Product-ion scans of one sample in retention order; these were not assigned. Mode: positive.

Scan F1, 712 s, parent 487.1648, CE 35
pic 144.829 / 4; pic 162.930 / 12; pic 253.161 / 8; pic 270.969 / 3; pic 288.910 / 34; pic 306.972 / 3; pic 324.875 / 100

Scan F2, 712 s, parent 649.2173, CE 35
pic 167.963 / 10; pic 270.882 / 13; pic 288.738 / 14; pic 324.873 / 100; pic 486.367 / 23; pic 487.066 / 81; pic 503.337 / 15; pic 531.642 / 8; pic 611.028 / 8; pic 631.296 / 13

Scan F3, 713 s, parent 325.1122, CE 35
pic 127.121 / 3; pic 144.929 / 8; pic 145.971 / 3; pic 162.976 / 7; pic 163.993 / 8; pic 253.924 / 5; pic 259.778 / 10; pic 271.973 / 25; pic 289.793 / 100; pic 307.960 / 5

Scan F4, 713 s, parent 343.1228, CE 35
pic 128.078 / 6; pic 162.865 / 6; pic 229.010 / 7; pic 246.051 / 7; pic 259.085 / 20; pic 283.222 / 8; pic 288.859 / 6; pic 289.820 / 47; pic 299.255 / 16; pic 325.125 / 100; pic 326.104 / 23

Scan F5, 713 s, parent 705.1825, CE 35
pic 363.101 / 3; pic 381.177 / 8; pic 525.296 / 25; pic 533.560 / 5; pic 543.209 / 100

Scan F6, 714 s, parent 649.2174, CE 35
pic 195.056 / 3; pic 253.150 / 12; pic 276.889 / 3; pic 288.868 / 30; pic 324.359 / 10; pic 325.052 / 87; pic 338.085 / 3; pic 420.701 / 3; pic 450.691 / 9; pic 486.675 / 100; pic 591.664 / 10; pic 594.899 / 13

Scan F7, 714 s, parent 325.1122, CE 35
pic 126.997 / 5; pic 212.061 / 5; pic 247.824 / 6; pic 253.960 / 4; pic 259.711 / 19; pic 269.330 / 66; pic 272.012 / 35; pic 290.024 / 100; pic 307.988 / 11

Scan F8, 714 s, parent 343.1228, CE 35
pic 288.908 / 43; pic 324.198 / 100; pic 325.041 / 96; pic 326.383 / 35

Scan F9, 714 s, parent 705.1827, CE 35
pic 362.979 / 5; pic 381.131 / 8; pic 525.247 / 24; pic 543.198 / 100

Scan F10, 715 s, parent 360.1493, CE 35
pic 162.893 / 6; pic 180.011 / 3; pic 198.026 / 3; pic 289.058 / 15; pic 306.889 / 12; pic 324.270 / 23; pic 325.000 / 100; pic 342.289 / 17; pic 342.932 / 80

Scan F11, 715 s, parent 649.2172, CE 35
pic 288.760 / 22; pic 325.027 / 100; pic 359.274 / 3; pic 451.007 / 5; pic 470.678 / 4; pic 484.855 / 4; pic 486.014 / 13; pic 486.909 / 42; pic 576.874 / 7; pic 594.793 / 9; pic 612.884 / 29; pic 630.240 / 9; pic 632.335 / 7

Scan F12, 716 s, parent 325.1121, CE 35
pic 162.829 / 5; pic 163.948 / 8; pic 217.952 / 5; pic 253.988 / 4; pic 258.815 / 5; pic 259.836 / 16; pic 268.172 / 19; pic 269.148 / 79; pic 270.072 / 5; pic 272.123 / 18; pic 289.777 / 100; pic 308.060 / 7

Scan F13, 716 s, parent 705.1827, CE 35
pic 363.117 / 4; pic 381.166 / 9; pic 525.208 / 29; pic 543.240 / 100

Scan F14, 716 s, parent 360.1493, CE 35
pic 179.922 / 3; pic 197.958 / 3; pic 258.831 / 4; pic 276.753 / 7; pic 288.963 / 12; pic 306.824 / 14; pic 324.176 / 11; pic 324.945 / 100; pic 342.418 / 28; pic 343.031 / 48

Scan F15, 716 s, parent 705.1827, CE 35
pic 363.094 / 6; pic 364.184 / 3; pic 365.057 / 4; pic 382.197 / 5; pic 383.284 / 4; pic 525.240 / 14; pic 526.265 / 17; pic 527.236 / 14; pic 543.265 / 30; pic 544.198 / 100; pic 545.291 / 66

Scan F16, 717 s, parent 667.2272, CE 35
pic 289.145 / 18; pic 325.073 / 33; pic 326.136 / 8; pic 326.898 / 9; pic 486.420 / 7; pic 487.054 / 20; pic 487.974 / 5; pic 504.206 / 22; pic 504.895 / 16; pic 525.928 / 5; pic 543.433 / 7; pic 544.425 / 43; pic 545.107 / 9; pic 638.594 / 6; pic 648.799 / 100

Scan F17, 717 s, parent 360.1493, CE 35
pic 179.950 / 9; pic 197.990 / 4; pic 288.928 / 19; pic 306.778 / 13; pic 324.347 / 31; pic 324.991 / 100; pic 342.369 / 20; pic 342.977 / 98

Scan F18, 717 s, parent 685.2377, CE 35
pic 345.064 / 100; pic 354.342 / 39; pic 666.565 / 24; pic 667.360 / 75

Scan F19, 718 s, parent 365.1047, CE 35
pic 184.945 / 78; pic 203.008 / 100

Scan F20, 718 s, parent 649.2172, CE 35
pic 288.772 / 100; pic 324.804 / 41; pic 326.213 / 60; pic 361.283 / 44; pic 487.669 / 89

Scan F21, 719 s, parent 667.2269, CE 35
pic 289.043 / 31; pic 324.929 / 43; pic 343.148 / 97; pic 420.424 / 71; pic 438.509 / 98; pic 526.516 / 36; pic 544.911 / 100; pic 579.553 / 46; pic 648.888 / 44

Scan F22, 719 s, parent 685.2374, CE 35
pic 204.164 / 27; pic 324.922 / 77; pic 442.151 / 91; pic 486.097 / 14; pic 504.786 / 100; pic 505.578 / 14; pic 514.282 / 44; pic 522.966 / 18; pic 541.156 / 18; pic 650.066 / 38; pic 666.469 / 62; pic 667.226 / 37; pic 669.331 / 22

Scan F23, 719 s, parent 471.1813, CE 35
pic 261.185 / 67; pic 289.070 / 100; pic 291.126 / 86; pic 306.168 / 90; pic 309.120 / 46; pic 324.898 / 91; pic 358.204 / 60; pic 455.984 / 27

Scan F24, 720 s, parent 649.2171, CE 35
pic 287.917 / 31; pic 290.186 / 54; pic 325.045 / 37; pic 326.028 / 100; pic 451.014 / 26; pic 488.096 / 61; pic 515.673 / 11; pic 631.521 / 42

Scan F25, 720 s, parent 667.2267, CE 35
pic 252.988 / 23; pic 325.015 / 54; pic 325.721 / 19; pic 452.230 / 25; pic 487.193 / 20; pic 527.330 / 100; pic 545.122 / 27; pic 648.989 / 17

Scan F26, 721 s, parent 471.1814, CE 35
pic 147.119 / 100; pic 245.160 / 21; pic 276.298 / 21; pic 309.180 / 55; pic 391.191 / 39; pic 413.397 / 39

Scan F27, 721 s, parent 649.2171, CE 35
pic 324.727 / 30; pic 569.038 / 100

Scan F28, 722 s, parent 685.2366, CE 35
pic 179.842 / 53; pic 342.862 / 100; pic 486.900 / 19

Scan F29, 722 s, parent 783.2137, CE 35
pic 303.284 / 98; pic 621.385 / 100

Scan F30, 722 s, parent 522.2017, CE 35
pic 243.040 / 5; pic 253.237 / 3; pic 258.887 / 8; pic 271.249 / 3; pic 288.347 / 10; pic 289.054 / 10; pic 306.776 / 5; pic 324.920 / 100; pic 342.329 / 17; pic 342.979 / 64; pic 360.171 / 4; pic 485.831 / 7; pic 486.662 / 22; pic 487.369 / 4; pic 504.711 / 45

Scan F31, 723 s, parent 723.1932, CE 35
pic 399.724 / 25; pic 479.407 / 74; pic 553.027 / 100; pic 706.688 / 45

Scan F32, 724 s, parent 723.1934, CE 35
pic 543.539 / 100; pic 677.482 / 40; pic 683.788 / 72

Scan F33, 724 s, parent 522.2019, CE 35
pic 258.723 / 6; pic 271.163 / 3; pic 277.003 / 4; pic 288.766 / 22; pic 306.327 / 4; pic 306.990 / 10; pic 324.909 / 100; pic 342.369 / 13; pic 342.979 / 49; pic 486.856 / 32; pic 504.350 / 25; pic 505.029 / 13

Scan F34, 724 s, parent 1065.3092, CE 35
pic 420.766 / 100

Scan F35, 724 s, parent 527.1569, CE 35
pic 347.134 / 38; pic 355.084 / 4; pic 365.188 / 100

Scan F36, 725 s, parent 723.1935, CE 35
pic 194.930 / 100; pic 525.336 / 27

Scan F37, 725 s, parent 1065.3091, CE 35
pic 434.230 / 100

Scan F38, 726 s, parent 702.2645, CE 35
pic 295.070 / 44; pic 355.288 / 64; pic 379.124 / 25; pic 383.109 / 22; pic 398.954 / 78; pic 450.340 / 100; pic 530.719 / 90

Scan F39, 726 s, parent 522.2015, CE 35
pic 162.973 / 5; pic 222.819 / 4; pic 246.874 / 4; pic 258.803 / 15; pic 270.795 / 4; pic 288.686 / 13; pic 307.056 / 5; pic 324.395 / 22; pic 325.085 / 100; pic 343.392 / 4; pic 389.289 / 7; pic 485.519 / 7; pic 486.357 / 7; pic 487.060 / 33; pic 503.488 / 5; pic 504.783 / 53

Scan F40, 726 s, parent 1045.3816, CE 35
pic 505.925 / 85; pic 685.965 / 100; pic 764.543 / 86

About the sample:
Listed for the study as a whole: food metagenome, blank sample
Instrument: LTQ-FT (Thermo Fisher Scientific)
This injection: food: Tofu; organism: food metagenome
Dataset: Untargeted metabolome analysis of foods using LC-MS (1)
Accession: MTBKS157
